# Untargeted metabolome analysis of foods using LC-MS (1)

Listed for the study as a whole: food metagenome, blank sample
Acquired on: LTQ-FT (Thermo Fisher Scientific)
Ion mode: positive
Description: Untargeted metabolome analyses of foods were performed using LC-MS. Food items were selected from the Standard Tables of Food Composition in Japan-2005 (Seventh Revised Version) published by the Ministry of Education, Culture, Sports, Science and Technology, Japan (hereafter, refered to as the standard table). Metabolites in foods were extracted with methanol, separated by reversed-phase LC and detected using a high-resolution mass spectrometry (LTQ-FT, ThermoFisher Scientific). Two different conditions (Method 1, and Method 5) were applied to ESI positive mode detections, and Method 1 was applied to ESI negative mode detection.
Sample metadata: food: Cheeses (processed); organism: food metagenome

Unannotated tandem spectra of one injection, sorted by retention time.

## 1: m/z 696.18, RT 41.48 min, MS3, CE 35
mz,intensity
217.079,3
245.315,3
326.346,2
471.346,3
498.914,2
507.864,9
565.560,21
570.401,3
571.428,5
573.896,100
574.598,40
580.453,14
616.167,7
620.978,19
630.117,70
647.644,16
671.554,2
674.447,7
675.360,3
678.483,4
687.411,47
688.081,11

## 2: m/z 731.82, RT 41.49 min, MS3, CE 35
mz,intensity
316.180,4
532.052,6
565.436,9
574.147,42
581.563,10
615.936,18
617.107,4
629.951,5
638.877,12
639.573,4
641.383,9
647.655,41
656.352,12
656.953,12
657.579,4
665.696,100
674.483,14
696.195,4
713.914,7
714.650,8
722.983,52
723.710,15

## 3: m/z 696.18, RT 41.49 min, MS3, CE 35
mz,intensity
245.107,3
425.496,2
471.351,2
489.245,4
507.995,14
508.637,4
542.304,3
565.656,9
570.451,3
572.032,3
574.090,100
580.393,9
621.271,15
630.203,60
631.107,4
632.624,3
647.663,11
658.521,3
674.360,7
678.899,4
687.483,28
688.114,7

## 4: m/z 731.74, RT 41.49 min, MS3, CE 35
mz,intensity
316.117,4
508.368,6
542.393,4
565.762,6
574.089,41
581.555,11
616.158,27
639.184,12
641.404,6
647.607,41
648.646,4
651.968,4
656.673,28
657.652,5
665.636,100
666.555,13
674.416,8
675.479,4
696.047,4
714.243,8
722.918,52
723.624,17

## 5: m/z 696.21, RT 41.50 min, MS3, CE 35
mz,intensity
217.165,2
245.021,5
326.325,3
471.548,2
507.991,4
542.399,3
565.616,13
570.256,2
574.142,100
575.131,7
580.514,6
581.618,2
620.897,3
621.594,4
630.128,59
631.030,7
639.118,4
647.448,5
674.578,7
678.521,4
687.515,43
688.497,4

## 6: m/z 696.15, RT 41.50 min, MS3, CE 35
mz,intensity
217.092,3
245.193,5
357.358,4
508.054,23
509.011,6
542.398,4
565.469,9
566.072,5
574.044,100
575.055,5
580.488,12
581.994,4
600.172,3
605.483,4
615.885,4
620.888,26
630.025,74
630.927,8
639.066,3
657.469,4
687.580,56
688.328,3

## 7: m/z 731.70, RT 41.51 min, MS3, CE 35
mz,intensity
227.174,7
360.310,5
525.463,6
542.094,6
574.228,36
582.177,7
600.944,8
616.114,26
618.418,7
624.712,5
647.709,53
656.573,40
657.382,12
661.486,5
665.697,95
674.193,20
675.610,6
687.562,5
688.229,9
708.983,14
714.071,22
723.144,100

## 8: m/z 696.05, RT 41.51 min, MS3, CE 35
mz,intensity
217.144,6
245.097,7
326.231,5
339.410,5
360.494,4
499.384,3
507.934,18
542.409,3
552.275,3
556.116,6
565.426,38
566.029,6
570.244,8
573.989,100
580.522,8
590.279,3
621.271,12
629.897,82
630.569,11
657.570,3
674.542,12
687.452,61

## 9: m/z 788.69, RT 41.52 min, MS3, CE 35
mz,intensity
425.682,8
493.303,6
499.050,15
542.368,9
616.364,9
620.995,27
621.606,29
622.605,8
630.124,90
656.491,20
665.469,38
666.486,15
671.648,9
689.399,18
690.062,11
703.502,17
704.381,14
740.097,11
770.680,17
774.609,8
779.709,100
780.556,10

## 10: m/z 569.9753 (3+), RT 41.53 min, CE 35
mz,intensity
219.141,4
247.023,8
318.191,3
464.454,2
488.124,15
696.159,63
722.909,1
731.677,100
733.017,1
781.175,2

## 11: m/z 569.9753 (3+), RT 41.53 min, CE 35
mz,intensity
219.111,8
247.002,14
248.167,1
273.117,1
318.119,8
464.559,2
488.240,29
524.846,1
647.648,3
696.219,97
697.057,10
722.681,1
731.486,100
732.129,96
733.269,2
781.129,2
788.591,1

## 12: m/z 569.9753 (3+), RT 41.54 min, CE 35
mz,intensity
219.153,3
247.056,8
248.158,1
318.125,5
464.465,3
488.321,24
695.971,36
696.707,34
723.306,2
731.689,100
732.671,16
781.195,1
781.991,1

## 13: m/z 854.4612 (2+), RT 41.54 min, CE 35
mz,intensity
574.043,18
615.970,8
629.893,10
630.496,7
665.665,17
687.469,24
696.106,100
722.937,18
723.667,7
731.638,69
738.883,9
739.560,6
779.501,11
788.688,92
821.523,11
837.257,8
920.612,7
1129.614,8
1146.722,29
1147.712,7
1258.840,7
1390.723,12

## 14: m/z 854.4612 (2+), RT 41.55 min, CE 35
mz,intensity
562.377,5
573.903,9
615.919,7
629.902,10
630.544,8
665.692,8
687.635,26
696.159,100
697.001,6
722.942,10
723.656,11
731.648,57
739.124,11
779.605,10
788.783,91
821.449,7
837.152,6
845.990,8
1146.616,18
1147.633,9
1390.752,12
1391.782,9

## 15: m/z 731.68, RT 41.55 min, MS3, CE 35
mz,intensity
508.076,5
524.376,5
531.825,5
565.756,7
572.649,4
573.877,38
574.552,12
581.528,18
616.232,10
638.934,21
639.564,11
641.491,7
647.505,66
648.173,12
656.903,17
665.611,100
674.440,15
687.695,6
696.077,5
713.879,8
714.490,17
722.913,51

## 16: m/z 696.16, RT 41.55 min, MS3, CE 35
mz,intensity
217.191,3
245.157,7
342.323,3
425.400,3
471.218,4
499.044,5
508.150,16
565.505,24
570.422,9
573.895,100
574.551,28
580.579,15
615.840,3
617.561,6
621.014,28
630.058,67
647.517,16
657.496,3
674.470,19
679.099,3
687.405,49
688.023,17

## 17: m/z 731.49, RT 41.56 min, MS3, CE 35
mz,intensity
316.186,4
360.532,4
507.629,4
531.782,4
542.473,6
565.483,10
574.061,67
581.593,6
615.977,22
617.314,4
629.785,4
639.017,9
641.371,6
647.800,62
651.765,6
656.574,18
657.236,9
665.645,100
674.543,9
689.478,7
714.322,27
723.065,56

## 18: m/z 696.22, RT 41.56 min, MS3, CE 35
mz,intensity
245.062,5
471.000,3
473.453,3
485.544,3
507.850,10
542.495,3
547.774,3
565.461,28
570.404,7
574.100,100
574.951,11
580.559,13
616.119,4
621.165,13
621.902,5
625.509,3
630.095,69
631.089,12
647.488,6
648.551,3
674.616,9
687.612,55

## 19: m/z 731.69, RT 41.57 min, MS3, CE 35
mz,intensity
316.134,4
508.102,4
565.591,6
573.996,35
581.562,16
616.009,13
617.380,5
638.896,5
639.601,5
641.441,9
647.555,31
648.533,10
651.855,9
656.717,22
657.580,5
665.633,100
666.638,5
674.501,9
689.361,8
714.134,15
722.938,47
723.673,7

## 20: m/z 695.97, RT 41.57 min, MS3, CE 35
mz,intensity
217.048,4
244.943,2
498.959,2
507.892,15
508.568,2
542.292,3
565.437,16
570.121,3
574.183,100
580.225,6
581.048,2
581.760,2
614.654,4
616.388,4
621.260,9
630.123,73
647.838,7
674.401,9
675.384,5
678.019,2
687.325,29
687.989,16

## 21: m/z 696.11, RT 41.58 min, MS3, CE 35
mz,intensity
217.247,2
245.174,5
326.073,3
339.493,3
472.033,2
557.056,3
565.652,16
570.683,8
573.949,100
574.553,10
580.402,18
581.154,5
615.958,15
621.058,3
622.238,2
630.154,93
638.960,5
647.357,2
674.435,2
675.687,2
678.646,5
687.432,53

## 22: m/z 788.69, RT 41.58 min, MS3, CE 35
mz,intensity
316.538,11
499.148,25
508.095,45
545.533,11
562.197,13
620.988,65
629.973,48
630.653,58
631.581,10
647.785,11
657.331,13
665.726,87
666.555,12
673.183,20
681.870,11
689.538,13
717.293,17
760.322,26
770.508,14
774.485,12
779.440,100
780.061,16

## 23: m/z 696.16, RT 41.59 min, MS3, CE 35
mz,intensity
217.038,3
245.037,8
458.173,2
471.162,6
493.833,5
508.026,18
530.352,3
565.731,27
570.267,3
574.161,100
578.049,4
580.754,22
583.710,5
616.194,25
621.052,12
630.095,65
647.596,13
658.496,2
674.463,6
675.558,2
687.509,40
688.110,17

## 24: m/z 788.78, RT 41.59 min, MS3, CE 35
mz,intensity
226.881,8
273.177,10
499.353,10
508.469,10
561.446,8
572.577,12
621.018,24
630.153,100
631.391,18
641.374,12
643.571,9
647.510,12
656.709,39
665.329,14
666.143,45
703.535,8
705.060,11
715.412,9
760.139,12
766.437,8
770.611,32
779.806,61

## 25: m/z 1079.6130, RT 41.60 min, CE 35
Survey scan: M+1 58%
mz,intensity
537.341,1
620.468,2
636.458,3
638.528,6
746.445,3
764.514,9
812.486,2
829.480,1
830.525,8
834.571,5
837.465,2
847.486,9
848.518,11
852.633,100
865.455,40
965.584,2
1044.515,3
1061.522,13
1062.670,3

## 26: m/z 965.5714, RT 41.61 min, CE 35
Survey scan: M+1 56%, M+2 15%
mz,intensity
409.327,3
519.421,3
522.476,3
537.426,12
620.430,5
632.445,3
638.487,6
650.416,23
689.488,5
707.495,8
715.445,11
716.508,5
723.569,9
733.433,69
734.457,6
751.540,100
755.486,11
848.452,4
852.609,15
921.650,3
947.568,42
948.594,3

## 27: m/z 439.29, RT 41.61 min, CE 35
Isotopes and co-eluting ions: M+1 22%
mz,intensity
167.111,1
183.141,9
187.981,3
205.054,9
206.095,1
211.004,40
229.198,46
308.167,5
326.222,100
393.324,2
415.286,10
416.234,2
420.855,2
421.495,4
429.996,3

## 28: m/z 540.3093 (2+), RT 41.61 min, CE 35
mz,intensity
200.115,6
215.162,13
228.089,16
308.111,8
316.207,30
417.925,9
426.952,4
472.855,11
481.727,8
507.441,15
518.385,9
522.532,8
527.370,9
531.324,43
636.314,8
755.471,7
764.463,78
834.560,44
835.631,6
847.468,7
852.535,36
865.490,100

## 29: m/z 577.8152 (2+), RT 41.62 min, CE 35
mz,intensity
242.206,12
260.170,13
371.299,17
389.189,12
433.305,15
448.274,50
498.500,18
502.312,27
503.481,17
512.323,98
513.024,18
554.852,16
560.151,17
569.050,37
653.419,100
654.503,18
766.505,73
767.623,14
895.578,84
896.555,16
1023.527,30
1024.522,9

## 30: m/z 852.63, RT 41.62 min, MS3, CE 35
mz,intensity
308.319,5
409.189,13
493.356,5
520.328,10
523.311,5
537.369,16
559.254,5
576.419,11
594.423,18
602.367,13
603.438,7
610.467,15
620.438,79
621.336,6
638.401,100
717.450,6
753.438,7
755.467,5
808.486,24
816.622,5
834.528,83
835.622,11

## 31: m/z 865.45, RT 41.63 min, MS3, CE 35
mz,intensity
391.217,7
409.372,7
537.325,8
541.298,6
620.467,7
638.421,33
650.251,4
718.552,5
734.746,4
736.409,9
752.548,16
768.434,4
812.494,9
813.617,5
820.843,4
821.761,14
829.644,11
830.572,53
831.614,6
837.610,36
847.492,100
848.475,98

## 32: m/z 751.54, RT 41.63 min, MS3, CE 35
mz,intensity
391.327,2
409.440,3
519.525,3
520.483,1
537.458,10
638.542,4
650.368,1
689.403,5
690.545,2
698.296,1
705.618,1
707.465,13
715.461,14
716.405,7
723.578,8
733.431,100
734.521,8

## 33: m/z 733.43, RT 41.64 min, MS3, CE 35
mz,intensity
308.167,5
373.510,2
391.289,7
408.484,2
409.371,2
502.446,2
504.453,3
519.375,10
520.396,5
537.436,35
587.074,3
602.404,3
605.278,4
620.434,13
671.258,2
687.635,2
689.494,15
697.793,4
698.448,7
705.580,17
715.450,100
716.429,26

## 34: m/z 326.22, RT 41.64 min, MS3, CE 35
mz,intensity
98.055,1
125.931,7
195.048,12
213.172,4
229.223,100

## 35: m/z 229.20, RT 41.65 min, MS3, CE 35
mz,intensity
69.964,100
116.063,3
176.172,3
183.055,89
211.005,33

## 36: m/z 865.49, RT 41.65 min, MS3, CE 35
mz,intensity
391.418,4
409.299,4
518.936,5
537.422,4
541.649,4
594.641,10
620.666,5
638.355,11
655.562,4
660.530,4
735.171,10
736.594,5
737.565,5
752.466,14
812.602,8
813.609,7
821.529,10
830.462,92
831.580,14
837.591,28
847.584,100
848.547,80

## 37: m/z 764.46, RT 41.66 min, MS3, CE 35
mz,intensity
408.832,2
409.570,3
439.162,4
457.184,3
536.687,3
537.384,5
559.244,2
577.449,2
633.835,4
634.718,5
635.619,3
651.402,8
663.354,2
702.420,7
703.687,2
712.398,6
720.519,6
729.514,21
730.380,9
736.630,32
746.497,100
747.375,28

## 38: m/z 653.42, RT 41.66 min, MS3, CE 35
mz,intensity
473.390,2
490.347,8
608.430,2
625.509,100
626.468,2
635.382,7
636.400,9

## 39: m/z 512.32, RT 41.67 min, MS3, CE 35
mz,intensity
239.848,5
258.263,7
277.143,9
301.435,4
371.247,12
402.420,8
414.369,9
425.107,4
433.305,8
439.371,6
439.974,4
442.463,5
448.299,93
449.275,7
455.794,8
489.267,5
489.938,18
490.705,9
494.759,15
498.456,100
503.057,24
503.731,45

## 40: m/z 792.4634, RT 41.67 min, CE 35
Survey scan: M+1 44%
mz,intensity
226.165,1
339.301,2
434.341,3
451.236,7
536.363,6
546.399,34
564.363,100
567.520,4
661.513,1
774.630,1

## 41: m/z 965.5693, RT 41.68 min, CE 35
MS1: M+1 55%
mz,intensity
391.311,4
409.209,3
522.301,4
537.389,10
541.320,3
620.483,3
622.529,3
632.475,5
638.511,4
650.436,21
689.452,4
707.426,9
715.450,9
716.512,4
723.572,6
733.477,66
734.493,6
751.473,100
755.501,12
852.581,18
921.521,4
947.554,46

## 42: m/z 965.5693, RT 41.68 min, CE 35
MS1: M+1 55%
mz,intensity
391.285,3
522.427,4
537.354,11
620.397,4
632.402,4
638.424,4
650.457,22
651.459,6
689.500,4
707.418,12
715.513,9
716.440,10
723.471,7
733.499,63
734.466,25
751.468,100
752.475,31
755.388,8
852.528,14
853.615,6
947.580,42
948.561,25

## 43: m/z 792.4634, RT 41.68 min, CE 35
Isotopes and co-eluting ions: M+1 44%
mz,intensity
226.211,1
339.301,1
434.308,2
451.229,7
452.328,2
536.372,5
537.382,2
546.427,30
547.406,10
564.372,100
565.362,28
567.388,3
568.478,1
661.461,1
774.512,1

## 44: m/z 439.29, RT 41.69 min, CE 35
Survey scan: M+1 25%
mz,intensity
145.938,2
183.079,5
188.092,17
189.016,1
205.078,31
206.150,2
211.050,29
229.099,33
308.085,3
326.255,100
331.135,2
415.226,48
416.224,9
417.334,1
421.227,8
429.771,10
430.427,5

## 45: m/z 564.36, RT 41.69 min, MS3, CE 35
mz,intensity
226.211,6
321.360,2
323.138,1
339.363,4
433.436,1
434.278,5
436.471,1
450.782,2
451.418,11
536.392,13
546.412,100
547.288,3

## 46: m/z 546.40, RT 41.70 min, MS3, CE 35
mz,intensity
181.055,5
207.124,6
209.036,8
211.073,2
221.907,4
224.204,17
226.232,4
277.927,16
286.351,2
293.996,3
295.150,7
303.307,3
305.851,8
321.316,100
322.388,5
323.197,34
340.118,5
418.470,9
446.332,2
518.634,2
528.392,14
529.333,37

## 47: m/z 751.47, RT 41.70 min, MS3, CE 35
mz,intensity
308.131,2
391.349,2
409.393,3
504.326,2
519.460,2
537.348,12
575.716,2
587.571,2
620.530,2
638.373,4
650.460,3
654.537,1
679.547,2
689.484,4
698.519,2
705.533,2
707.423,18
715.506,16
716.417,8
723.613,11
733.411,100
734.510,8

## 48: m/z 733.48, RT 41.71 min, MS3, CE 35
mz,intensity
391.027,4
408.248,3
409.395,10
426.250,2
504.442,2
519.366,11
520.343,3
536.832,2
537.468,33
587.202,4
602.407,4
604.168,2
605.287,6
620.473,12
672.612,3
687.397,2
689.523,13
697.668,6
698.485,8
705.564,19
715.468,100
716.473,15

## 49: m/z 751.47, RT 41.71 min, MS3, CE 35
mz,intensity
308.292,2
391.270,2
409.410,3
504.303,2
519.479,4
520.492,1
522.405,1
537.419,10
587.309,1
604.732,2
620.453,3
638.511,6
650.510,3
689.390,3
690.361,2
698.454,1
707.460,14
715.537,12
716.541,8
723.557,7
733.471,100
734.438,9

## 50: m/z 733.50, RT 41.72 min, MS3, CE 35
mz,intensity
308.190,3
391.344,12
409.354,5
421.466,4
426.169,3
502.478,3
504.546,5
519.283,14
520.256,4
521.700,3
537.458,38
587.369,6
602.699,3
605.474,8
620.443,14
636.677,4
672.390,2
689.496,18
698.414,8
705.574,21
715.466,100
716.427,29

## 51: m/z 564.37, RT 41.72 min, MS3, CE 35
mz,intensity
226.142,7
277.920,1
321.196,2
323.051,3
339.212,4
433.350,2
434.285,4
436.427,1
451.233,10
536.445,13
546.382,100
547.321,6

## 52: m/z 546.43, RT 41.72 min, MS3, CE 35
mz,intensity
180.239,2
180.979,2
207.072,11
209.063,13
224.277,16
230.045,2
234.136,2
277.992,11
303.345,6
306.107,5
321.297,100
322.448,20
323.249,44
324.356,2
400.292,2
418.389,15
433.204,2
446.405,5
485.734,3
528.339,11
529.410,45
530.480,11

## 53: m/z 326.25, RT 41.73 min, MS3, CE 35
mz,intensity
125.940,5
195.006,9
211.046,2
213.142,6
229.208,100
308.445,2

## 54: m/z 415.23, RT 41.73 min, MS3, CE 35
mz,intensity
146.132,1
183.129,31
185.022,2
188.143,8
205.027,22
211.078,100
318.095,12
352.386,1
397.331,7

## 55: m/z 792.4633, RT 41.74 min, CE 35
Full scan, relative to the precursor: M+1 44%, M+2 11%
mz,intensity
226.151,1
339.336,2
434.406,3
451.255,6
536.379,6
546.441,35
564.342,100
567.541,3
661.382,1
774.507,2

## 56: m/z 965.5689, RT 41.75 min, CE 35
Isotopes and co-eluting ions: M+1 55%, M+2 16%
mz,intensity
391.308,4
409.085,5
519.262,3
522.383,4
537.452,9
620.479,5
622.558,4
632.530,3
638.497,5
650.514,22
689.516,5
707.447,13
715.470,11
716.526,5
723.547,8
733.453,67
734.493,4
751.458,100
755.410,9
852.589,18
947.537,46
948.562,4

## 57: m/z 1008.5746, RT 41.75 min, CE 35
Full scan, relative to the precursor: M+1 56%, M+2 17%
mz,intensity
339.265,1
468.380,3
554.294,1
567.456,3
581.357,4
648.387,2
652.477,1
662.343,1
663.411,1
666.410,3
680.412,25
734.435,3
751.545,6
761.437,4
762.565,3
779.416,100
876.612,1
990.611,1
991.575,9

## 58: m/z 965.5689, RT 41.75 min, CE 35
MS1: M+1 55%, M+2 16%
mz,intensity
409.342,4
523.376,4
537.333,10
638.458,4
650.454,24
651.569,9
689.579,5
707.464,9
708.567,4
715.478,11
716.498,9
723.520,9
733.484,58
734.465,34
751.497,100
752.554,39
755.438,11
756.459,5
852.579,12
853.549,8
947.582,37
948.554,32

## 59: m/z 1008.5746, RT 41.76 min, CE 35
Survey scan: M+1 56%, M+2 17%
mz,intensity
339.164,2
468.241,4
554.347,1
567.383,2
581.398,4
648.220,1
652.531,1
663.483,1
666.434,2
680.446,23
681.555,7
734.489,1
751.532,8
752.504,2
761.511,5
762.474,5
763.513,1
779.478,100
780.436,36
876.487,2
991.490,9
992.512,4

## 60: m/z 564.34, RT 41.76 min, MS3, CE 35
mz,intensity
226.229,7
278.049,1
321.302,2
323.131,2
339.209,6
433.570,2
434.294,3
436.490,1
451.341,11
529.295,1
536.373,12
546.380,100
547.302,3

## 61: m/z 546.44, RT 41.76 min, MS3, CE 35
mz,intensity
162.765,3
194.782,3
207.182,3
209.117,10
224.245,28
225.070,3
234.276,6
240.151,3
277.882,29
286.429,5
295.132,7
303.424,7
321.344,100
322.308,9
323.223,33
340.320,5
418.433,8
435.510,3
446.623,4
518.445,8
528.420,43
529.388,54

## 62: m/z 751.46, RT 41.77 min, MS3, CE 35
mz,intensity
391.315,3
409.344,3
426.295,3
493.812,2
519.485,3
537.407,10
578.464,1
587.469,1
620.459,3
632.858,1
636.614,1
638.474,2
650.593,2
689.592,8
690.633,2
698.648,1
707.428,15
715.504,17
716.435,8
723.524,9
733.415,100
734.496,11

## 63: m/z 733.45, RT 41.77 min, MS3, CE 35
mz,intensity
308.312,7
391.383,5
409.390,5
468.241,2
493.397,2
504.464,4
519.297,9
520.333,2
523.460,2
537.468,36
561.560,2
587.529,2
602.487,3
605.213,5
620.481,16
661.581,2
687.776,2
689.489,14
698.364,12
705.543,17
715.440,100
716.525,24
